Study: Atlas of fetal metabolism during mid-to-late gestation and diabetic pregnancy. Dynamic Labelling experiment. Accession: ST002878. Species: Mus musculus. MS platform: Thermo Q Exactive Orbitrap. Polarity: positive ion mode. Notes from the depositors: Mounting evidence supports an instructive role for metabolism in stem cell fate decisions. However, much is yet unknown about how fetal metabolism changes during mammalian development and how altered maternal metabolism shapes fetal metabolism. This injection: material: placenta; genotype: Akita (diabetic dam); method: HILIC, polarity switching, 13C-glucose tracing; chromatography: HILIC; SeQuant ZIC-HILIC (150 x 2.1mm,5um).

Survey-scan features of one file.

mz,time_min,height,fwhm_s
128.081,0.35,1.6e3,17
507.977,0.41,3.2e3,34
90.092,0.46,4.0e4,87
252.024,0.46,1.3e4,64
300.200,0.46,2.3e3,34
296.917,0.46,2.2e3,37
136.087,0.46,2.1e3,37
258.242,0.46,1.9e3,57
396.167,0.52,2.5e3,61
372.877,0.52,2.1e3,34
529.922,0.52,2.0e3,27
76.040,0.52,1.8e3,30
362.022,0.58,1.1e4,54
423.959,0.58,5.1e3,51
573.948,0.58,3.4e3,34
288.895,0.58,3.3e3,64
592.800,0.58,2.2e3,27
137.071,0.58,1.8e3,47
130.159,0.63,6.5e4,37
340.880,0.63,3.2e4,51
380.873,0.63,1.8e4,47
250.891,0.63,1.2e4,57
446.844,0.63,1.2e4,47
467.985,0.63,4.1e3,34
412.870,0.63,3.6e3,41
366.872,0.63,2.9e3,41
268.103,0.63,2.2e3,31
234.917,0.69,8.2e4,64
274.909,0.69,6.9e4,57
296.050,0.69,1.2e4,64
290.883,0.69,9.3e3,61
317.996,0.69,8.1e3,54
356.854,0.69,5.8e3,54
128.958,0.69,4.1e3,27
396.847,0.69,3.7e3,44
462.818,0.69,2.7e3,44
203.183,0.69,2.6e3,54
344.890,0.69,2.6e3,44
214.179,0.69,2.4e3,47
530.826,0.69,2.3e3,30
108.045,0.69,2.2e3,68
134.071,0.69,2.1e3,67
272.257,0.69,1.9e3,24
304.247,0.69,1.8e3,20
112.108,0.75,3.4e4,51
128.948,0.75,4.0e3,27
314.901,0.75,2.6e3,30
138.091,0.75,2.5e3,51
98.071,0.75,2.3e3,37
346.898,0.75,2.3e3,51
228.006,0.75,1.8e3,27
256.058,0.80,4.1e3,84
206.066,0.80,1.5e3,17
126.110,0.86,1.7e3,31
154.053,0.91,4.3e3,68
95.086,0.97,8.1e4,17
191.053,0.97,2.2e3,74
213.035,0.97,1.9e3,17
224.127,0.97,1.8e3,17
118.086,1.03,5.7e4,61
308.849,1.03,3.7e3,37
103.956,1.03,2.6e3,74
375.954,1.03,2.6e3,44
163.038,1.03,2.4e3,44
99.081,1.03,2.3e3,74
162.076,1.03,2.2e3,30
284.294,1.03,2.1e3,24
376.857,1.03,2.0e3,34
131.081,1.03,1.8e3,24
140.081,1.03,1.5e3,30
314.016,1.08,6.1e3,44
128.948,1.08,3.5e3,20
279.100,1.08,1.9e3,40
170.128,1.08,1.9e3,27
166.086,1.08,1.9e3,44
215.102,1.08,1.5e3,17
145.985,1.14,2.4e3,27
187.096,1.14,2.3e3,58
145.097,1.14,2.2e3,17
156.076,1.14,2.2e3,20
175.147,1.14,2.1e3,17
112.108,1.20,3.0e4,57
390.826,1.20,3.4e3,34
354.008,1.20,2.5e3,34
292.034,1.25,1.1e4,44
350.833,1.25,5.5e3,34
352.830,1.25,4.7e3,34
178.898,1.25,4.1e3,27
302.890,1.25,3.4e3,30
349.992,1.25,3.0e3,24
184.965,1.25,2.6e3,30
364.864,1.25,2.5e3,30
456.797,1.25,2.4e3,34
392.822,1.25,2.3e3,34
171.101,1.25,2.3e3,34
272.257,1.25,1.7e3,13
275.257,1.25,1.6e3,20
294.031,1.31,4.0e3,37
300.143,1.31,2.2e3,24
253.178,1.31,2.1e3,30
96.045,1.31,1.6e3,23
380.172,1.31,1.6e3,34
284.862,1.36,7.9e3,34
82.945,1.36,6.7e3,37
269.990,1.36,4.2e3,37
96.922,1.36,2.5e3,20
419.980,1.36,2.0e3,30
200.200,1.36,2.0e3,20
242.878,1.36,1.9e3,24
126.102,1.36,1.5e3,34
80.948,1.42,1.3e4,44
286.859,1.42,5.3e3,30
327.077,1.42,2.3e3,34
438.376,1.42,1.9e3,24
103.131,1.42,1.6e3,14
887.559,1.59,6.4e4,13
339.288,1.59,4.1e4,13
112.117,1.59,4.0e4,10
384.220,1.59,9.6e3,13
209.068,1.59,9.2e3,10
112.115,1.84,5.3e4,37
836.609,1.94,7.8e4,12
104.053,1.99,6.3e4,13
276.195,1.99,6.1e4,152
383.216,1.99,5.8e4,19
217.106,2.04,6.4e4,164
116.070,2.04,5.5e4,33
111.117,2.04,4.8e4,10
174.112,2.04,4.6e4,10
135.101,2.04,4.5e4,19
313.174,2.04,4.5e4,10
186.112,2.04,3.2e4,10
185.117,2.04,2.1e4,13
154.086,2.04,1.9e4,20
215.138,2.09,7.9e4,10
206.047,2.09,6.3e4,10
135.080,2.09,4.9e4,16
202.179,2.09,4.8e4,32
156.101,2.09,4.0e4,13
195.122,2.09,3.9e4,13
205.085,2.09,3.6e4,155
172.060,2.09,3.0e4,10
160.096,2.09,2.8e4,13
144.927,2.15,6.5e4,110
190.107,2.15,6.0e4,20
168.945,2.15,4.6e4,26
271.074,2.15,4.4e4,23
212.084,2.15,4.0e4,30
212.032,2.15,3.9e4,33
213.093,2.15,3.1e4,29
322.270,2.15,2.7e4,16
95.061,2.15,2.6e4,36
274.909,2.20,7.8e4,20
340.881,2.20,3.9e4,17
168.068,2.20,2.9e4,53
166.974,2.20,2.4e4,30
252.024,2.20,1.8e4,20
127.086,2.20,6.1e3,23
90.092,2.26,4.1e4,158
198.052,2.26,3.5e4,13
266.913,2.26,9.9e3,106
179.063,2.26,8.5e3,113
139.050,2.26,6.9e3,17
209.068,2.26,6.6e3,13
111.044,2.26,6.3e3,23
159.112,2.26,6.1e3,23
143.081,2.26,5.7e3,20
105.110,2.26,5.5e3,23
134.081,2.31,2.6e4,30
112.051,2.31,1.1e4,23
112.119,2.31,8.3e3,20
191.102,2.31,5.0e3,13
208.154,2.37,6.3e4,30
112.108,2.37,2.5e4,20
169.059,2.37,1.6e4,40
292.875,2.37,1.6e4,57
120.055,2.37,1.6e4,13
213.084,2.37,1.5e4,20
204.032,2.37,9.8e3,40
332.867,2.37,8.8e3,57
243.102,2.37,8.3e3,17
246.113,2.37,5.8e3,17
136.061,2.42,3.8e4,30
112.115,2.42,2.8e4,30
187.096,2.42,6.9e3,13
114.066,2.42,6.7e3,23
144.982,2.48,4.9e4,133
124.087,2.48,2.9e4,20
161.092,2.48,2.1e4,33
183.073,2.48,2.1e4,30
398.839,2.48,6.0e3,17
125.070,2.54,3.4e4,27
302.304,2.54,1.8e4,23
99.044,2.54,5.0e3,16
127.050,2.59,4.0e4,34
226.904,2.59,9.5e3,60
128.070,2.59,9.3e3,120
314.016,2.59,7.1e3,44
123.047,2.64,8.0e4,14
79.041,2.64,4.6e4,14
221.169,2.64,3.3e4,23
96.045,2.64,1.9e4,17
220.132,2.64,1.9e4,44
136.039,2.64,1.5e4,20
127.075,2.64,1.2e4,47
127.111,2.64,1.1e4,50
244.932,2.64,8.8e3,117
111.092,2.64,6.9e3,100
103.956,2.64,6.9e3,50
119.060,2.70,4.1e4,20
80.050,2.70,3.0e4,20
112.108,2.70,3.0e4,37
170.092,2.70,2.0e4,34
292.034,2.70,1.4e4,47
125.082,2.70,9.1e3,53
290.268,2.70,9.0e3,40
314.145,2.70,8.6e3,110
110.071,2.70,7.9e3,47
199.068,2.70,6.7e3,27
112.116,2.76,3.9e4,57
154.049,2.76,1.5e4,24
124.039,2.76,1.5e4,40
206.080,2.76,1.4e4,24
261.120,2.76,1.2e4,117
113.118,2.76,1.0e4,87
294.872,2.76,9.3e3,37
536.162,2.76,8.2e3,37
88.040,2.76,5.5e3,50
99.092,2.76,5.3e3,87
96.079,2.76,4.4e3,40
318.299,2.81,1.6e4,20
206.089,2.81,5.2e3,60
150.054,2.87,3.6e4,24
147.076,2.87,1.2e4,20
169.060,2.87,1.2e4,40
80.948,2.87,1.2e4,40
142.122,2.87,1.1e4,66
140.959,2.87,8.7e3,13
250.092,2.87,8.5e3,13
111.044,2.87,6.8e3,53
156.138,2.87,6.1e3,63
208.132,2.87,6.0e3,20
161.095,2.87,3.7e3,20
134.060,2.93,8.2e4,13
88.076,2.93,7.5e4,57
168.065,2.93,4.6e4,27
280.153,2.93,2.2e4,47
235.011,2.93,1.1e4,37
245.149,2.93,9.9e3,43
139.075,2.93,8.4e3,50
226.089,2.93,7.7e3,47
114.128,2.93,7.1e3,36
169.097,2.93,7.1e3,27
160.042,2.93,6.4e3,20
235.168,2.93,6.0e3,77
174.148,2.93,5.8e3,23
143.039,2.93,5.0e3,70
109.076,2.93,4.7e3,73
175.089,2.93,4.7e3,66
170.081,2.93,4.4e3,30
174.112,2.93,4.4e3,14
176.037,2.93,4.1e3,14
88.022,2.98,7.6e4,30
254.116,2.98,1.8e4,30
248.127,2.98,1.3e4,30
184.096,2.98,1.2e4,64
300.179,2.98,1.2e4,34
213.030,2.98,8.8e3,37
178.053,2.98,8.4e3,20
192.086,2.98,7.7e3,34
182.048,2.98,5.7e3,30
286.102,2.98,4.9e3,17
254.110,2.98,4.3e3,20
103.087,2.98,3.9e3,20
354.283,2.98,2.9e3,40
114.055,3.04,7.4e4,20
266.137,3.04,7.2e4,37
132.065,3.04,3.7e4,50
202.107,3.04,3.5e4,27
255.144,3.04,2.5e4,30
171.076,3.04,2.0e4,40
85.028,3.04,1.4e4,47
290.195,3.04,1.1e4,44
288.179,3.04,1.1e4,50
212.108,3.04,8.5e3,60
206.024,3.04,8.2e3,73
175.107,3.04,8.1e3,23
232.163,3.04,8.0e3,30
294.153,3.04,7.5e3,60
109.032,3.04,7.4e3,13
251.063,3.04,7.4e3,17
115.075,3.04,6.4e3,70
264.081,3.04,5.5e3,23
253.117,3.04,5.2e3,47
196.080,3.04,4.4e3,33
215.102,3.04,4.4e3,50
72.045,3.04,4.0e3,47
232.169,3.04,3.6e3,27
244.153,3.10,6.6e4,37
90.055,3.10,3.4e4,40
146.980,3.10,2.4e4,139
154.061,3.10,2.2e4,23
273.044,3.10,1.5e4,20
205.118,3.10,1.5e4,40
182.055,3.10,1.1e4,33
117.055,3.10,9.6e3,17
246.113,3.10,6.7e3,20
328.137,3.10,5.3e3,37
308.084,3.10,5.3e3,13
72.081,3.10,5.2e3,86
112.124,3.10,5.1e3,37
445.162,3.10,4.2e3,30
245.094,3.10,3.8e3,20
128.143,3.10,3.5e3,43
146.165,3.10,3.5e3,36
151.061,3.15,7.5e4,27
326.377,3.15,6.2e4,27
95.061,3.15,3.7e4,64
120.065,3.15,2.2e4,50
173.080,3.15,2.1e4,53
215.048,3.15,1.9e4,37
162.997,3.15,1.7e4,23
206.117,3.15,1.7e4,27
188.037,3.15,1.5e4,37
126.022,3.15,1.4e4,27
232.141,3.15,1.2e4,33
232.166,3.15,1.0e4,30
312.129,3.15,1.0e4,30
204.086,3.15,9.5e3,30
200.091,3.15,8.7e3,37
377.144,3.15,8.7e3,27
234.981,3.15,6.8e3,16
264.125,3.15,5.9e3,33
317.995,3.15,5.9e3,50
446.844,3.15,4.4e3,33
89.079,3.15,4.3e3,43
313.037,3.15,3.9e3,13
319.164,3.21,6.2e4,36
113.034,3.21,5.3e4,30
239.102,3.21,1.7e4,23
310.163,3.21,1.7e4,40
211.996,3.21,1.3e4,27
283.102,3.21,9.4e3,23
305.084,3.21,9.2e3,27
180.087,3.21,8.8e3,23
346.221,3.21,8.2e3,70
380.872,3.21,7.7e3,64
334.111,3.21,6.9e3,40
250.891,3.21,6.7e3,53
233.151,3.21,6.5e3,33
291.047,3.21,6.2e3,46
237.086,3.21,6.1e3,23
168.032,3.21,5.5e3,20
129.957,3.21,5.2e3,53
166.107,3.21,3.7e3,30
121.084,3.26,4.9e4,10
275.074,3.26,1.7e4,26
253.092,3.26,1.4e4,23
113.071,3.26,9.1e3,44
146.081,3.26,8.5e3,47
232.144,3.26,8.2e3,33
214.063,3.26,7.0e3,37
252.047,3.26,6.1e3,63
99.081,3.26,3.2e3,23
156.998,3.31,3.1e4,17
234.088,3.31,4.2e3,37
103.054,3.37,6.7e4,36
160.133,3.37,3.4e4,33
257.120,3.37,9.7e3,40
479.189,3.37,8.0e3,23
121.966,3.37,6.3e3,73
228.133,3.37,6.3e3,50
229.117,3.37,6.0e3,47
290.084,3.37,5.9e3,17
114.055,3.43,8.2e4,30
118.065,3.43,3.5e4,60
246.144,3.43,2.4e4,53
269.100,3.43,1.8e4,26
372.076,3.43,1.1e4,26
224.073,3.43,9.0e3,30
120.077,3.43,7.9e3,13
180.032,3.43,6.6e3,23
421.976,3.43,6.0e3,20
155.081,3.43,4.0e3,40
318.899,3.43,3.6e3,17
112.126,3.48,6.0e3,30
135.002,3.48,4.7e3,20
112.102,3.48,4.6e3,27
126.055,3.48,4.5e3,50
280.089,3.48,3.9e3,14
112.108,3.54,3.4e4,86
112.109,3.54,2.8e4,20
114.066,3.54,1.7e4,14
252.053,3.54,6.4e3,17
112.099,3.54,6.4e3,40
98.984,3.54,6.0e3,53
256.117,3.59,7.4e4,40
274.164,3.59,4.7e4,60
126.066,3.59,3.9e4,30
139.050,3.59,2.6e4,26
